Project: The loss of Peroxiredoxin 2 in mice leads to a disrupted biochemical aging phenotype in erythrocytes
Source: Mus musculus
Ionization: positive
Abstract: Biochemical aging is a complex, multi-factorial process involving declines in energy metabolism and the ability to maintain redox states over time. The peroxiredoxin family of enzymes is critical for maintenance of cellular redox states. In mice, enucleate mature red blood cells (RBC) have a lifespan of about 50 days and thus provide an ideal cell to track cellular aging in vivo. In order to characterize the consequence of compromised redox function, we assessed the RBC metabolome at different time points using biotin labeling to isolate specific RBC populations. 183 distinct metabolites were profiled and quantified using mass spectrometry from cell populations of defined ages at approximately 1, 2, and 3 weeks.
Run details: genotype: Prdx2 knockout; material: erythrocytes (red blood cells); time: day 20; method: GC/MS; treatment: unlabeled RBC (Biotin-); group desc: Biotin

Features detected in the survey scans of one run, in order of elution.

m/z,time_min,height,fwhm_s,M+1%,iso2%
281.4,7.11,8.5e4,2,-,-
76.1,7.13,7.8e4,11,-,-
191.3,7.15,6.7e4,2,-,-
206.2,7.16,6.9e4,1,-,-
188.1,7.20,7.5e4,1,-,-
146.4,7.20,1.1e5,3,-,-
74.0,7.20,1.0e5,2,-,-
133.0,7.22,8.8e4,3,-,-
205.4,7.22,8.6e4,2,-,-
192.2,7.23,6.8e4,2,-,-
148.3,7.23,7.9e4,4,-,-
71.8,7.26,7.6e4,6,-,-
58.2,7.26,6.9e4,1,-,-
192.1,7.27,8.2e4,1,-,-
96.0,7.28,6.6e4,3,-,-
209.1,7.28,7.9e4,4,23,-
59.1,7.28,7.9e4,1,-,-
299.2,7.29,6.5e4,3,-,-
72.5,7.30,1.7e5,1,-,-
281.1,7.30,1.0e5,4,-,-
191.0,7.31,9.4e4,2,-,-
114.1,7.32,7.0e4,2,-,-
75.6,7.32,8.0e4,2,-,-
72.2,7.33,1.1e5,3,-,-
270.2,7.33,1.0e5,1,-,-
269.2,7.33,8.6e4,2,-,-
255.1,7.33,6.6e4,2,-,-
206.4,7.34,9.5e4,3,-,-
188.1,7.34,7.4e4,1,-,-
76.0,7.38,7.1e4,4,-,-
244.2,7.39,1.7e5,2,25,13
243.3,7.39,8.9e4,1,-,-
281.2,7.39,1.2e5,3,-,-
124.8,7.40,1.4e5,2,-,-
110.2,7.40,7.9e4,1,-,-
205.8,7.40,7.3e4,2,-,-
56.1,7.41,1.6e5,1,-,-
70.1,7.41,9.5e4,1,-,-
82.1,7.41,8.6e4,1,-,-
68.1,7.41,8.2e4,1,-,-
